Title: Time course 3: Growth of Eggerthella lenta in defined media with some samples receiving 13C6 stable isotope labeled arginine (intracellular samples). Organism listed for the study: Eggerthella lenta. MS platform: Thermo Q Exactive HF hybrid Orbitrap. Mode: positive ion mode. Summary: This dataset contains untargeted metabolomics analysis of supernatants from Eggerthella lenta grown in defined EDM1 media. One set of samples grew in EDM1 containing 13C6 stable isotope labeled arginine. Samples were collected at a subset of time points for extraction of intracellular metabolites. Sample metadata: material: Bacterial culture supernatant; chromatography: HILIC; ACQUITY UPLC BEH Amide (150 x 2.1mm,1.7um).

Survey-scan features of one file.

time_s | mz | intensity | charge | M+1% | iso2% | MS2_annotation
69 | 132.1020 | 2.5e6 | - | - | - |
69 | 118.0863 | 1.1e6 | - | - | - |
70 | 100.0758 | 2.8e6 | - | - | - |
72 | 103.9556 | 4.2e6 | - | - | - |
73 | 199.9754 | 1.0e6 | - | - | - |
74 | 377.9360 | 5.1e6 | 1 | 16 | 14 |
74 | 467.9831 | 2.3e6 | - | - | - |
74 | 418.9626 | 2.2e6 | 1 | 18 | - |
74 | 110.0201 | 1.5e6 | - | - | - |
74 | 277.0280 | 7.8e5 | - | - | - |
74 | 273.0322 | 1.9e7 | 1 | 12 | 9 |
74 | 232.0057 | 5.6e6 | 1 | 10 | - |
74 | 98.5121 | 3.9e6 | - | - | - |
74 | 103.9556 | 3.6e6 | - | - | - |
74 | 250.0162 | 2.1e6 | 1 | 10 | - |
74 | 271.0369 | 1.2e6 | - | - | - |
76 | 215.9777 | 9.9e6 | - | - | - |
76 | 257.0043 | 4.1e6 | - | - | - |
76 | 361.9080 | 3.4e6 | - | - | - |
76 | 233.9883 | 1.3e6 | - | - | - |
76 | 320.8813 | 1.2e6 | - | - | - |
76 | 143.9566 | 7.4e5 | - | - | - |
77 | 312.0433 | 7.0e6 | 1 | 16 | - |
77 | 271.0165 | 1.3e6 | - | - | - |
77 | 416.9470 | 1.1e6 | - | - | - |
77 | 74.0965 | 3.9e7 | - | - | - |
77 | 102.1278 | 9.7e5 | - | - | - |
79 | 97.9689 | 9.9e6 | - | - | - |
79 | 72.0809 | 1.6e6 | - | - | - |
79 | 98.5121 | 1.5e6 | - | - | - |
81 | 244.1910 | 8.4e6 | 1 | 13 | - | C13H26NO3+
81 | 226.1804 | 4.6e6 | 1 | 12 | - |
81 | 289.2487 | 1.3e6 | - | - | - |
83 | 230.1754 | 1.7e6 | 1 | 10 | - | C12H24NO3+
83 | 212.1649 | 1.4e6 | 1 | 14 | - |
83 | 158.0272 | 7.0e6 | - | - | - |
83 | 98.5121 | 1.5e6 | - | - | - |
84 | 74.0965 | 3.5e7 | - | - | - |
84 | 103.9557 | 2.4e6 | - | - | - |
85 | 74.0965 | 3.4e7 | - | - | - |
86 | 198.1491 | 1.0e6 | - | - | - |
86 | 216.1596 | 8.6e5 | - | - | - |
89 | 132.1021 | 2.4e6 | - | - | - |
89 | 72.0809 | 1.5e6 | - | - | - |
89 | 158.0272 | 7.2e6 | - | - | - |
89 | 143.9592 | 1.7e6 | - | - | - |
89 | 102.1278 | 9.3e5 | - | - | - |
89 | 72.9372 | 9.2e5 | - | - | - |
93 | 86.0601 | 1.2e6 | 1 | 5 | - | C4H8NO+
93 | 100.0758 | 2.8e6 | - | - | - |
93 | 103.9556 | 2.1e6 | - | - | - |
94 | 158.0271 | 6.9e6 | - | - | - |
95 | 98.5121 | 1.4e6 | - | - | - |
95 | 72.0809 | 1.3e6 | - | - | - |
96 | 170.1176 | 1.3e6 | 1 | 12 | - | C9H16NO2+
100 | 74.0965 | 3.0e7 | - | - | - |
100 | 206.9952 | 2.0e6 | 1 | 6 | 7 |
101 | 151.0966 | 1.5e6 | 1 | 5 | - |
104 | 158.0271 | 6.5e6 | - | - | - |
106 | 132.1021 | 2.2e6 | - | - | - |
106 | 87.0917 | 8.1e5 | - | - | - |
106 | 86.0965 | 7.7e5 | - | - | - |
107 | 74.0965 | 2.8e7 | - | - | - |
108 | 88.0757 | 8.8e5 | - | - | - |
109 | 105.9539 | 7.2e5 | - | - | - |
111 | 70.0652 | 3.1e6 | 1 | 5 | - |
114 | 74.0965 | 2.6e7 | 1 | 5 | - |
114 | 72.0809 | 1.2e6 | - | - | - |
114 | 122.0965 | 8.2e5 | 1 | 10 | - |
115 | 97.9688 | 7.5e6 | - | - | - |
115 | 158.0271 | 6.6e6 | - | - | - |
115 | 194.1542 | 2.9e6 | 1 | 13 | - | C12H20NO+
115 | 132.1020 | 2.3e6 | - | - | - |
115 | 103.9556 | 1.7e6 | - | - | - |
121 | 74.0965 | 2.4e7 | - | - | - |
121 | 143.9592 | 1.5e6 | - | - | - |
121 | 98.5121 | 1.1e6 | - | - | - |
125 | 103.9556 | 1.5e6 | - | - | - |
125 | 214.1017 | 1.0e6 | - | - | - |
125 | 72.9372 | 7.2e5 | - | - | - |
126 | 74.0965 | 2.3e7 | - | - | - |
126 | 132.1020 | 2.3e6 | - | - | - |
126 | 72.0809 | 1.0e6 | - | - | - |
128 | 158.0271 | 5.9e6 | - | - | - |
129 | 70.0652 | 1.3e6 | 1 | 5 | - |
129 | 113.0710 | 1.0e6 | 1 | 5 | - |
132 | 98.5121 | 1.1e6 | - | - | - |
134 | 97.9689 | 6.4e6 | 1 | 2 | 1 |
134 | 132.1021 | 2.1e6 | - | - | - |
134 | 72.0809 | 9.5e5 | - | - | - |
137 | 74.0965 | 2.0e7 | - | - | - |
137 | 158.0272 | 5.5e6 | - | - | - |
137 | 74.0965 | 1.9e7 | - | - | - |
138 | 158.0272 | 5.8e6 | - | - | - |
139 | 74.0965 | 1.9e7 | - | - | - |
141 | 312.8843 | 8.6e5 | 1 | 8 | - |
142 | 353.9110 | 1.4e6 | 1 | 13 | 5 |
142 | 72.0809 | 8.7e5 | - | - | - |
142 | 74.0965 | 1.9e7 | - | - | - |
144 | 98.5121 | 1.1e6 | - | - | - |
147 | 74.0965 | 1.9e7 | - | - | - |
147 | 97.9689 | 6.2e6 | - | - | - |
148 | 304.2849 | 1.8e6 | 1 | 19 | - | C17H38NO3+
148 | 130.1592 | 1.3e6 | 1 | 8 | - |
149 | 158.0272 | 5.8e6 | - | - | - |
150 | 132.1021 | 2.0e6 | - | - | - |
150 | 103.9556 | 1.3e6 | - | - | - |
150 | 98.5121 | 1.0e6 | - | - | - |
151 | 74.0965 | 1.8e7 | - | - | - |
151 | 118.0652 | 4.2e6 | - | - | - |
151 | 113.9638 | 3.3e6 | - | - | - |
152 | 74.0965 | 1.6e7 | - | - | - |
154 | 74.0965 | 1.7e7 | - | - | - |
154 | 98.5121 | 9.6e5 | - | - | - |
154 | 72.0809 | 8.6e5 | - | - | - |
157 | 158.0271 | 5.9e6 | - | - | - |
157 | 244.2636 | 7.0e5 | 1 | 17 | - |
159 | 87.0918 | 9.6e5 | - | - | - | C4H11N2+
159 | 98.5121 | 9.5e5 | - | - | - |
159 | 72.0809 | 8.3e5 | - | - | - |
159 | 288.2900 | 7.4e5 | 1 | 19 | - |
159 | 97.9689 | 5.3e6 | - | - | - |
162 | 74.0965 | 1.5e7 | 1 | 5 | - |
162 | 97.9689 | 5.7e6 | - | - | - |
162 | 158.0272 | 5.6e6 | - | - | - |
162 | 143.9592 | 1.1e6 | - | - | - |
162 | 86.0965 | 8.1e5 | - | - | - | C5H12N+
164 | 72.0809 | 8.7e5 | - | - | - |
165 | 98.5121 | 9.8e5 | - | - | - |
169 | 158.0271 | 5.3e6 | - | - | - |
171 | 97.9688 | 5.1e6 | - | - | - |
171 | 143.9592 | 1.0e6 | - | - | - |
171 | 98.5121 | 9.8e5 | - | - | - |
171 | 72.0809 | 7.9e5 | - | - | - |
171 | 72.9372 | 7.2e5 | - | - | - |
172 | 158.0271 | 5.3e6 | - | - | - |
175 | 132.1020 | 2.1e6 | - | - | - |
175 | 72.0809 | 8.1e5 | - | - | - |
177 | 74.0965 | 1.5e7 | 1 | 0 | - |
177 | 103.9556 | 9.6e5 | - | - | - |
177 | 98.5121 | 8.6e5 | - | - | - |
180 | 158.0271 | 5.8e6 | - | - | - |
180 | 97.9688 | 5.2e6 | - | - | - |
180 | 87.0918 | 1.1e6 | - | - | - |
180 | 143.9593 | 9.9e5 | - | - | - |
184 | 98.5121 | 8.0e5 | - | - | - |
184 | 74.0965 | 1.5e7 | - | - | - |
184 | 72.0809 | 7.8e5 | - | - | - |
186 | 158.0271 | 5.8e6 | - | - | - |
190 | 72.0809 | 7.8e5 | - | - | - |
191 | 97.9689 | 5.6e6 | - | - | - |
192 | 74.0965 | 1.4e7 | 1 | 4 | - |
198 | 158.0272 | 5.8e6 | - | - | - |
199 | 87.0919 | 1.0e6 | - | - | - | C4H11N2+
200 | 98.5121 | 8.8e5 | - | - | - |
200 | 170.0813 | 1.4e6 | - | - | - | pyridoxine, C8H11NO3 [M+H]+
206 | 87.0918 | 1.1e6 | - | - | - | C4H11N2+
207 | 74.0965 | 1.3e7 | - | - | - |
207 | 132.1020 | 1.9e6 | - | - | - |
207 | 98.5121 | 8.0e5 | - | - | - |
207 | 72.0809 | 7.1e5 | - | - | - |
207 | 97.9689 | 4.9e6 | - | - | - |
208 | 158.0271 | 6.0e6 | - | - | - |
212 | 74.0965 | 1.3e7 | - | - | - |
215 | 97.9688 | 5.1e6 | - | - | - |
216 | 74.0965 | 1.2e7 | - | - | - |
217 | 72.0809 | 7.8e5 | - | - | - |
218 | 87.0920 | 7.6e5 | - | - | - |
219 | 158.0271 | 5.8e6 | - | - | - |
219 | 98.5121 | 7.7e5 | - | - | - |
220 | 214.0993 | 1.1e6 | 1 | 11 | - |
220 | 132.1021 | 2.0e6 | - | - | - |
223 | 74.0965 | 1.2e7 | 1 | 0 | - |
224 | 98.5121 | 8.3e5 | - | - | - |
225 | 74.0965 | 1.2e7 | - | - | - |
225 | 158.0272 | 5.6e6 | - | - | - |
226 | 132.1021 | 2.1e6 | - | - | - |
226 | 86.0965 | 7.8e5 | - | - | - | C5H12N+
227 | 118.1227 | 9.9e5 | 1 | 6 | - | C6H16NO+
231 | 87.0918 | 1.0e6 | - | - | - |
232 | 74.0965 | 1.2e7 | - | - | - |
232 | 97.9689 | 5.0e6 | - | - | - |
235 | 98.5121 | 7.5e5 | - | - | - |
236 | 158.0272 | 5.7e6 | - | - | - |
237 | 100.0758 | 2.7e6 | - | - | - |
237 | 72.0809 | 7.1e5 | - | - | - |
239 | 197.1731 | 4.0e6 | 1 | 7 | - |
239 | 118.0652 | 4.0e6 | - | - | - |
243 | 72.0809 | 7.8e5 | - | - | - |
243 | 132.1021 | 1.9e6 | - | - | - |
243 | 87.0918 | 1.0e6 | - | - | - | C4H11N2+
244 | 74.0965 | 1.2e7 | - | - | - |
244 | 158.0271 | 6.0e6 | - | - | - |
248 | 74.0965 | 1.3e7 | - | - | - |
248 | 86.0965 | 7.1e5 | - | - | - |
252 | 97.9689 | 5.4e6 | - | - | - |
252 | 86.0601 | 2.4e6 | 1 | 5 | - | C4H8NO+
252 | 147.0766 | 1.8e6 | 1 | 5 | - |
252 | 158.1177 | 1.7e6 | - | - | - | C8H16NO2+
252 | 87.0918 | 1.2e6 | - | - | - |
252 | 98.5121 | 8.2e5 | - | - | - |
254 | 87.0918 | 1.2e6 | - | - | - |
256 | 74.0965 | 1.3e7 | 1 | 4 | - |
256 | 331.2052 | 1.1e6 | - | - | - | C16H31N2O3S+
256 | 158.0272 | 6.3e6 | - | - | - |
257 | 100.0758 | 2.3e6 | - | - | - |
257 | 72.0808 | 7.3e5 | - | - | - |
258 | 98.5121 | 7.4e5 | - | - | - |
261 | 87.0918 | 1.3e6 | - | - | - | C4H11N2+
261 | 75.0999 | 7.1e5 | - | - | - |
263 | 97.9689 | 6.4e6 | - | - | - |
263 | 158.0271 | 6.3e6 | - | - | - |
263 | 87.0918 | 1.2e6 | - | - | - | C4H11N2+
264 | 74.0965 | 1.4e7 | - | - | - |
264 | 72.9372 | 7.6e5 | - | - | - |
265 | 158.0271 | 6.0e6 | - | - | - |
267 | 97.9688 | 6.7e6 | - | - | - |
268 | 72.9372 | 8.3e5 | - | - | - |
269 | 74.0965 | 1.8e7 | - | - | - |
269 | 98.5121 | 8.0e5 | - | - | - |
271 | 74.0965 | 1.8e7 | - | - | - |
273 | 86.0965 | 7.6e5 | - | - | - |
274 | 141.9587 | 3.3e7 | - | - | - |
274 | 158.0271 | 6.4e6 | - | - | - |
275 | 87.0918 | 1.3e6 | - | - | - | C4H11N2+
275 | 97.9689 | 7.1e6 | 1 | 2 | - |
276 | 113.9638 | 3.9e6 | 1 | 3 | - |
277 | 87.0918 | 1.3e6 | - | - | - | C4H11N2+
278 | 328.9157 | 2.0e6 | - | - | - |
278 | 105.0700 | 9.8e5 | 1 | 8 | - |
278 | 122.0966 | 7.2e5 | 1 | 9 | - | C8H12N+
279 | 158.0272 | 6.9e6 | - | - | - |
280 | 98.5121 | 1.1e6 | - | - | - |
281 | 74.0965 | 1.7e7 | - | - | - |
281 | 72.9372 | 7.5e5 | - | - | - |
282 | 118.1227 | 7.4e5 | 1 | 10 | - |
284 | 74.0965 | 1.7e7 | - | - | - |
288 | 97.9689 | 7.0e6 | - | - | - |
288 | 158.0272 | 6.7e6 | - | - | - |
290 | 74.0965 | 1.8e7 | 1 | 0 | - |
292 | 158.0272 | 6.1e6 | - | - | - |
294 | 98.5121 | 1.7e6 | - | - | - |
295 | 74.0965 | 1.7e7 | - | - | - |
295 | 102.0914 | 2.8e6 | 1 | 5 | - |
296 | 158.0272 | 6.4e6 | - | - | - |
297 | 100.1121 | 8.5e7 | 1 | 0 | - | C6H14N+
297 | 74.0966 | 1.1e7 | - | - | - |
297 | 83.0857 | 1.7e6 | 1 | 11 | 2 | C6H11+
297 | 101.1155 | 5.9e6 | 1 | 3 | - |
297 | 146.0272 | 5.4e6 | - | - | - | C5H8NO2S+
297 | 83.0856 | 3.1e6 | 1 | 6 | 1 | C6H11+
300 | 214.1018 | 1.1e6 | - | - | - |
300 | 89.0420 | 2.3e7 | 1 | 0 | - | C4H9S+
300 | 158.0272 | 6.6e6 | - | - | - |
300 | 118.0652 | 4.2e6 | - | - | - |
300 | 77.0390 | 7.1e5 | - | - | - |
301 | 87.0918 | 1.4e6 | - | - | - | C4H11N2+
302 | 74.0965 | 1.6e7 | - | - | - |
302 | 89.0420 | 3.1e7 | 1 | 0 | 5 | C4H9S+
302 | 106.0686 | 2.2e7 | 1 | 4 | 4 | C4H12NS+
302 | 90.0454 | 1.4e6 | - | - | - |
302 | 86.0965 | 1.3e6 | 1 | 7 | - |
302 | 61.0109 | 8.5e5 | - | - | - |
302 | 110.0202 | 7.9e5 | - | - | - |
303 | 98.5122 | 1.8e6 | - | - | - |
303 | 87.0918 | 1.3e6 | - | - | - | C4H11N2+
305 | 130.0977 | 8.9e5 | 1 | 6 | - |
306 | 118.0653 | 4.1e6 | - | - | - |
307 | 74.0965 | 1.7e7 | - | - | - |
307 | 113.9638 | 2.8e6 | - | - | - |
307 | 98.5121 | 1.8e6 | - | - | - |
307 | 87.0918 | 1.4e6 | - | - | - |
310 | 141.9588 | 2.0e7 | - | - | - |
310 | 97.9689 | 4.5e6 | - | - | - |
310 | 146.0272 | 3.9e6 | - | - | - | C5H8NO2S+
310 | 87.0918 | 1.3e6 | - | - | - |
310 | 60.0446 | 8.0e5 | - | - | - |
310 | 118.0652 | 4.2e6 | - | - | - |
310 | 132.1021 | 2.1e6 | - | - | - |
310 | 124.0871 | 1.0e6 | - | - | - | C6H10N3+
310 | 86.0965 | 7.2e5 | - | - | - |
311 | 85.0761 | 1.4e6 | 1 | 4 | - |
313 | 87.0918 | 1.4e6 | - | - | - | C4H11N2+
313 | 72.0809 | 1.3e6 | 1 | 4 | - |
316 | 97.9689 | 2.5e6 | - | - | - |
317 | 158.0272 | 6.9e6 | - | - | - |
317 | 60.0446 | 8.0e5 | - | - | - |
320 | 132.1021 | 2.0e6 | - | - | - |
321 | 60.0446 | 7.9e5 | - | - | - |
322 | 74.0965 | 1.7e7 | - | - | - |
323 | 158.0272 | 6.9e6 | - | - | - |
323 | 214.1017 | 1.1e6 | 1 | 10 | - |
325 | 118.0652 | 4.2e6 | - | - | - |
325 | 87.0918 | 1.6e6 | - | - | - |
325 | 127.0728 | 9.6e5 | - | - | - |
328 | 98.5121 | 1.2e6 | - | - | - |
330 | 87.0918 | 1.7e6 | - | - | - |
330 | 97.9689 | 2.5e6 | - | - | - |
331 | 74.0965 | 1.8e7 | - | - | - |
331 | 113.9638 | 1.5e6 | - | - | - |
333 | 158.0271 | 7.0e6 | - | - | - |
334 | 98.5121 | 9.3e5 | - | - | - |
335 | 87.0918 | 1.8e6 | - | - | - |
336 | 74.0965 | 1.6e7 | - | - | - |
336 | 118.0863 | 1.0e6 | - | - | - |
336 | 116.0707 | 7.7e5 | - | - | - | C5H9NO2 [M+H]+
338 | 88.0758 | 4.8e6 | 1 | 5 | - | C4H10NO+
340 | 130.0976 | 2.5e7 | 1 | 6 | 9 | C5H12N3O+
340 | 74.0965 | 1.6e7 | - | - | - |
340 | 112.0870 | 3.1e6 | 1 | 5 | - |
340 | 70.0652 | 2.8e6 | 1 | 4 | - |
340 | 70.0652 | 2.7e6 | 1 | 4 | - |
341 | 74.0965 | 1.5e7 | - | - | - |
341 | 104.1070 | 2.4e6 | 1 | 5 | - |
342 | 113.9637 | 1.1e6 | - | - | - |
343 | 158.0271 | 6.8e6 | - | - | - |
343 | 86.0965 | 8.2e5 | - | - | - |
343 | 87.0918 | 2.0e6 | - | - | - |
348 | 74.0965 | 1.8e7 | - | - | - |
348 | 87.0918 | 2.0e6 | - | - | - | C4H11N2+
348 | 97.9688 | 1.8e6 | - | - | - |
348 | 86.0965 | 7.1e5 | - | - | - |
349 | 113.9638 | 1.1e6 | - | - | - |
350 | 130.0977 | 1.7e6 | - | - | - | C5H12N3O+
352 | 74.0965 | 1.6e7 | - | - | - |
352 | 86.0965 | 7.3e5 | - | - | - |
354 | 112.0506 | 1.4e6 | 1 | 4 | - | C4H6N3O+
357 | 158.0271 | 6.9e6 | - | - | - |
358 | 86.0965 | 7.8e5 | - | - | - |
360 | 74.0966 | 1.6e7 | - | - | - |
360 | 97.9689 | 1.1e6 | - | - | - |
360 | 116.0707 | 7.2e5 | - | - | - |
362 | 158.0271 | 6.6e6 | - | - | - |
363 | 74.0966 | 1.6e7 | - | - | - |
364 | 74.0965 | 1.7e7 | - | - | - |
365 | 87.0918 | 2.1e6 | - | - | - |
365 | 86.0965 | 7.4e5 | - | - | - |
366 | 132.1021 | 2.4e6 | - | - | - | C6H14NO2+
366 | 118.0863 | 1.2e6 | - | - | - |
368 | 74.0965 | 1.7e7 | - | - | - |
369 | 87.0918 | 2.1e6 | - | - | - |
370 | 116.0819 | 1.6e7 | 1 | 4 | - | C4H10N3O+
370 | 60.0558 | 2.4e6 | - | - | - |
371 | 74.0965 | 1.8e7 | - | - | - |
371 | 60.0558 | 7.9e6 | 1 | 5 | - |
371 | 137.0460 | 1.5e6 | 1 | 5 | - |
372 | 60.0558 | 2.1e7 | 1 | 2 | - |
373 | 60.0559 | 1.9e7 | 1 | 2 | - |
373 | 158.0271 | 6.1e6 | - | - | - |
373 | 74.0965 | 1.6e7 | 1 | 0 | - |
376 | 207.1129 | 7.7e5 | 1 | 13 | - | C11H15N2O2+
376 | 118.0652 | 4.1e6 | - | - | - |
378 | 132.1022 | 1.5e6 | - | - | - | C6H14NO2+
380 | 74.0965 | 1.8e7 | - | - | - |
380 | 77.0389 | 7.3e5 | 1 | 6 | - |
383 | 173.1285 | 1.3e6 | 1 | 8 | - | C8H17N2O2+
385 | 77.0388 | 7.1e5 | - | - | - |
385 | 118.0863 | 1.1e6 | - | - | - |
387 | 118.0653 | 3.7e6 | - | - | - |
389 | 74.0965 | 2.0e7 | 1 | 4 | - |
390 | 87.0918 | 2.7e6 | - | - | - |
391 | 158.0271 | 6.0e6 | - | - | - |
391 | 86.0965 | 8.1e5 | - | - | - | C5H12N+
393 | 146.1176 | 9.8e5 | 1 | 7 | - |
394 | 87.0917 | 3.3e6 | - | - | - |
395 | 157.1085 | 2.7e6 | 1 | 6 | - |
395 | 214.1017 | 8.9e5 | 1 | 11 | - |
396 | 87.0918 | 2.7e6 | - | - | - |
400 | 214.0800 | 1.2e6 | - | - | - |
401 | 74.0965 | 2.4e7 | 1 | 0 | - |
403 | 74.0965 | 2.7e7 | 1 | 4 | - |
403 | 158.0271 | 5.9e6 | - | - | - |
407 | 74.0965 | 2.2e7 | - | - | - |
407 | 265.1119 | 9.0e5 | - | - | - | Thiamine, C12H17N4OS [M]+
407 | 205.0973 | 6.9e7 | 1 | 12 | - | Tryptophan, C11H12N2O2 [M+H]+
407 | 188.0707 | 2.9e7 | 1 | 11 | - |
407 | 146.0602 | 8.5e5 | - | - | - |
408 | 166.0862 | 3.8e8 | 1 | 10 | - | C9H12NO2+
408 | 120.0808 | 1.2e8 | 1 | 0 | - | C8H10N+
408 | 121.0842 | 1.1e7 | 1 | 3 | - |
408 | 103.0543 | 9.1e6 | 1 | 8 | - |
408 | 131.0493 | 2.7e6 | 1 | 8 | - | C9H7O+
408 | 149.0598 | 2.1e6 | 1 | 11 | - |
408 | 281.0091 | 2.0e6 | 1 | 12 | 12 |
408 | 167.0838 | 1.2e6 | - | - | - |
408 | 77.0389 | 7.7e5 | - | - | - |
409 | 241.9982 | 4.0e7 | 1 | 9 | 13 |
409 | 107.0492 | 1.7e6 | 1 | 9 | - |
409 | 445.0333 | 1.7e6 | 1 | 20 | 21 |
409 | 112.8958 | 1.7e6 | - | - | - |
409 | 528.9947 | 9.3e5 | - | - | - |
409 | 91.0542 | 8.9e5 | 1 | 7 | - |
409 | 325.9596 | 3.9e6 | 1 | 11 | 21 |
409 | 118.0652 | 3.4e6 | - | - | - |
409 | 124.9227 | 3.1e6 | - | - | - |
409 | 409.9210 | 2.4e6 | 1 | 13 | 33 |
410 | 74.0965 | 1.3e7 | - | - | - |
412 | 122.9246 | 4.7e7 | 1 | 1 | 15 |
412 | 252.0457 | 1.2e7 | 1 | 10 | 9 |
412 | 290.8474 | 1.2e7 | 1 | 3 | 28 |
